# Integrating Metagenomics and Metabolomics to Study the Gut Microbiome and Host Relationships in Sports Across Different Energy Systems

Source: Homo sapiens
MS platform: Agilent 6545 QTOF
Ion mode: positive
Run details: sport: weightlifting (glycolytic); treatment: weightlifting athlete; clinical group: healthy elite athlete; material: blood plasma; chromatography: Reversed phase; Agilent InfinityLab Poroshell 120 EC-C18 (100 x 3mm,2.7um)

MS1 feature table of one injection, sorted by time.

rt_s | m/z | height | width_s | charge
228 | 102.091 | 1.5e3 | 10 | -
230 | 599.391 | 2.4e3 | 6 | -
230 | 173.107 | 1.5e3 | 21 | -
235 | 432.281 | 4.0e3 | 4 | 1
235 | 415.253 | 2.2e3 | 4 | -
235 | 102.013 | 1.7e3 | 15 | -
236 | 211.145 | 1.9e3 | 5 | -
236 | 492.301 | 1.2e3 | 4 | -
237 | 119.061 | 3.2e3 | 4 | -
237 | 77.039 | 2.2e3 | 10 | -
237 | 195.092 | 1.8e3 | 4 | -
237 | 122.054 | 1.3e3 | 11 | -
239 | 118.943 | 1.5e3 | 15 | -
242 | 211.144 | 2.2e3 | 5 | -
243 | 156.138 | 7.5e3 | 4 | -
243 | 114.092 | 3.4e3 | 4 | -
244 | 130.065 | 1.3e3 | 6 | -
246 | 77.038 | 1.7e3 | 6 | -
246 | 222.112 | 1.7e3 | 18 | -
247 | 476.308 | 6.0e3 | 5 | 1
247 | 459.281 | 1.9e3 | 3 | -
247 | 206.916 | 1.4e3 | 6 | -
248 | 156.975 | 1.2e3 | 7 | -
250 | 112.099 | 1.2e3 | 6 | -
250 | 120.081 | 1.2e3 | 5 | -
251 | 699.406 | 3.0e3 | 6 | 1
254 | 453.343 | 8.2e3 | 4 | 1
256 | 121.072 | 1.5e3 | 88 | -
256 | 118.098 | 1.3e3 | 40 | -
257 | 99.958 | 1.5e3 | 15 | -
260 | 520.334 | 5.7e3 | 4 | 1
261 | 107.049 | 2.4e3 | 27 | -
261 | 959.963 | 1.5e3 | 41 | 1
266 | 85.945 | 1.8e3 | 8 | -
268 | 201.112 | 1.5e3 | 6 | -
270 | 564.359 | 5.5e3 | 4 | -
270 | 67.999 | 1.6e3 | 8 | -
270 | 67.935 | 1.2e3 | 7 | -
271 | 109.101 | 6.3e3 | 4 | -
272 | 194.118 | 4.1e3 | 262 | -
274 | 460.275 | 1.5e3 | 4 | -
276 | 72.946 | 2.5e3 | 92 | -
276 | 73.938 | 1.3e3 | 19 | -
277 | 130.065 | 4.7e3 | 4 | -
278 | 272.187 | 1.4e3 | 4 | -
278 | 118.066 | 1.2e3 | 7 | -
280 | 608.386 | 4.2e3 | 4 | 1
280 | 102.946 | 1.4e3 | 7 | -
281 | 566.428 | 6.9e3 | 4 | 1
281 | 188.071 | 1.7e3 | 4 | -
282 | 120.080 | 1.3e3 | 5 | -
283 | 239.091 | 6.1e3 | 4 | -
283 | 193.086 | 5.8e3 | 3 | -
283 | 179.070 | 4.5e3 | 3 | -
286 | 504.301 | 1.8e3 | 4 | -
287 | 70.942 | 2.4e3 | 11 | -
287 | 99.958 | 1.4e3 | 27 | -
288 | 151.024 | 1.8e3 | 6 | -
289 | 149.045 | 3.0e3 | 4 | -
291 | 302.196 | 1.4e3 | 7 | -
291 | 128.951 | 1.2e3 | 32 | -
292 | 73.938 | 1.2e3 | 25 | -
293 | 95.085 | 1.2e3 | 5 | -
294 | 400.217 | 1.4e3 | 4 | -
296 | 140.951 | 1.1e3 | 11 | -
297 | 548.328 | 2.7e3 | 4 | -
297 | 93.984 | 2.3e3 | 10 | -
300 | 103.054 | 1.6e3 | 6 | -
300 | 114.091 | 1.4e3 | 7 | -
301 | 679.513 | 3.7e3 | 4 | 1
302 | 102.947 | 1.5e3 | 16 | -
304 | 222.113 | 1.7e3 | 25 | -
307 | 592.355 | 2.8e3 | 4 | 1
308 | 444.245 | 3.1e3 | 5 | -
308 | 102.013 | 1.7e3 | 12 | -
313 | 99.958 | 1.3e3 | 124 | -
315 | 636.380 | 1.8e3 | 5 | -
315 | 114.092 | 1.3e3 | 4 | -
315 | 149.059 | 1.2e3 | 7 | -
316 | 396.801 | 1.4e3 | 4 | 2
317 | 130.065 | 8.5e3 | 4 | -
317 | 87.924 | 1.3e3 | 6 | -
317 | 346.011 | 1.2e3 | 12 | -
318 | 346.008 | 2.0e3 | 9 | -
320 | 118.943 | 1.4e3 | 10 | -
321 | 488.271 | 3.9e3 | 4 | -
323 | 75.935 | 1.4e3 | 9 | -
328 | 227.129 | 2.2e3 | 4 | -
332 | 532.298 | 5.3e3 | 4 | -
336 | 286.201 | 8.5e3 | 4 | -
338 | 153.018 | 1.1e3 | 6 | -
341 | 576.323 | 4.4e3 | 4 | 1
341 | 112.100 | 1.4e3 | 10 | -
341 | 128.950 | 1.2e3 | 10 | -
342 | 60.996 | 1.2e3 | 10 | -
345 | 118.098 | 1.2e3 | 49 | -
345 | 101.940 | 1.2e3 | 9 | -
347 | 330.226 | 1.8e3 | 4 | -
348 | 121.072 | 1.5e3 | 129 | -
348 | 71.951 | 1.2e3 | 12 | -
349 | 620.349 | 6.0e3 | 4 | -
350 | 293.098 | 1.4e3 | 30 | -
350 | 76.944 | 1.2e3 | 5 | -
353 | 206.917 | 1.7e3 | 17 | -
354 | 286.202 | 7.2e3 | 4 | -
355 | 165.054 | 1.3e3 | 14 | -
356 | 102.947 | 1.4e3 | 18 | -
356 | 331.206 | 1.3e3 | 4 | -
357 | 664.375 | 2.7e3 | 3 | -
358 | 310.202 | 3.0e3 | 7 | 1
360 | 288.160 | 1.6e3 | 3 | -
360 | 77.039 | 1.6e3 | 38 | -
360 | 67.998 | 1.5e3 | 9 | -
361 | 416.352 | 3.5e3 | 4 | -
368 | 88.952 | 1.2e3 | 19 | -
370 | 310.201 | 2.1e3 | 5 | -
372 | 130.065 | 5.4e3 | 4 | -
372 | 273.222 | 3.7e3 | 6 | 1
372 | 255.211 | 2.1e3 | 5 | -
373 | 102.091 | 1.6e3 | 15 | -
375 | 97.953 | 1.4e3 | 14 | -
378 | 327.196 | 3.1e3 | 3 | -
378 | 269.190 | 1.8e3 | 5 | -
379 | 121.065 | 3.6e3 | 7 | -
379 | 84.937 | 1.4e3 | 17 | -
379 | 105.070 | 1.2e3 | 7 | -
380 | 255.211 | 2.3e3 | 4 | 1
380 | 144.102 | 1.3e3 | 5 | -
381 | 229.144 | 6.5e3 | 4 | -
381 | 122.054 | 1.3e3 | 7 | -
382 | 361.202 | 6.3e3 | 5 | -
383 | 77.039 | 1.4e3 | 10 | -
385 | 300.217 | 1.4e3 | 10 | -
387 | 332.244 | 8.7e3 | 4 | -
392 | 102.013 | 1.2e3 | 5 | -
394 | 312.217 | 2.7e3 | 6 | -
394 | 122.054 | 1.7e3 | 5 | -
394 | 109.102 | 1.6e3 | 4 | -
400 | 302.233 | 4.4e3 | 6 | 1
400 | 77.941 | 1.3e3 | 46 | -
401 | 221.190 | 4.6e3 | 6 | -
401 | 330.227 | 1.5e3 | 5 | -
402 | 97.008 | 1.6e3 | 12 | -
404 | 312.219 | 2.2e3 | 4 | -
404 | 481.317 | 1.4e3 | 3 | -
408 | 314.232 | 2.1e3 | 4 | -
409 | 128.951 | 1.2e3 | 12 | -
409 | 115.039 | 1.2e3 | 8 | -
410 | 299.111 | 3.0e3 | 6 | -
410 | 157.049 | 2.2e3 | 8 | -
412 | 462.268 | 1.2e3 | 4 | -
413 | 72.946 | 2.2e3 | 246 | -
418 | 55.935 | 2.7e3 | 5 | -
419 | 113.964 | 3.0e3 | 7 | -
419 | 505.146 | 2.3e3 | 4 | -
419 | 105.070 | 1.7e3 | 8 | -
419 | 135.117 | 1.5e3 | 6 | -
419 | 423.093 | 1.5e3 | 4 | -
419 | 489.175 | 1.3e3 | 3 | -
419 | 121.101 | 1.3e3 | 28 | -
420 | 253.195 | 6.1e3 | 5 | -
420 | 464.119 | 3.4e3 | 4 | -
420 | 209.154 | 1.6e3 | 6 | -
420 | 119.088 | 1.6e3 | 7 | -
424 | 77.941 | 1.2e3 | 11 | -
426 | 109.101 | 1.9e3 | 5 | -
427 | 84.937 | 1.5e3 | 6 | -
429 | 302.233 | 2.7e3 | 4 | -
431 | 198.185 | 3.6e3 | 4 | -
431 | 226.181 | 3.5e3 | 4 | -
431 | 163.149 | 2.0e3 | 4 | -
431 | 95.086 | 1.5e3 | 7 | -
431 | 266.174 | 1.4e3 | 4 | -
432 | 117.935 | 1.5e3 | 12 | -
432 | 151.075 | 1.4e3 | 5 | -
433 | 107.086 | 1.2e3 | 24 | -
435 | 430.295 | 2.3e3 | 3 | -
435 | 466.315 | 1.3e3 | 4 | -
436 | 255.159 | 2.8e3 | 4 | -
437 | 347.222 | 3.6e3 | 4 | 1
437 | 283.242 | 3.4e3 | 5 | 1
437 | 93.984 | 2.0e3 | 7 | -
437 | 118.098 | 1.2e3 | 25 | -
437 | 112.099 | 1.1e3 | 9 | -
438 | 195.120 | 1.2e3 | 7 | -
441 | 105.034 | 1.8e3 | 7 | -
442 | 432.311 | 2.2e3 | 4 | -
443 | 414.301 | 6.3e3 | 5 | 1
443 | 358.259 | 2.1e3 | 4 | 1
443 | 161.096 | 1.6e3 | 5 | -
444 | 777.691 | 4.2e3 | 3 | -
444 | 243.007 | 1.3e3 | 6 | -
446 | 255.211 | 1.9e3 | 4 | -
447 | 89.940 | 2.3e3 | 6 | -
449 | 414.300 | 4.7e3 | 6 | -
449 | 75.974 | 1.2e3 | 16 | -
449 | 118.097 | 1.2e3 | 13 | -
449 | 246.152 | 1.2e3 | 9 | -
450 | 715.611 | 1.7e3 | 13 | -
451 | 512.268 | 2.1e3 | 5 | 1
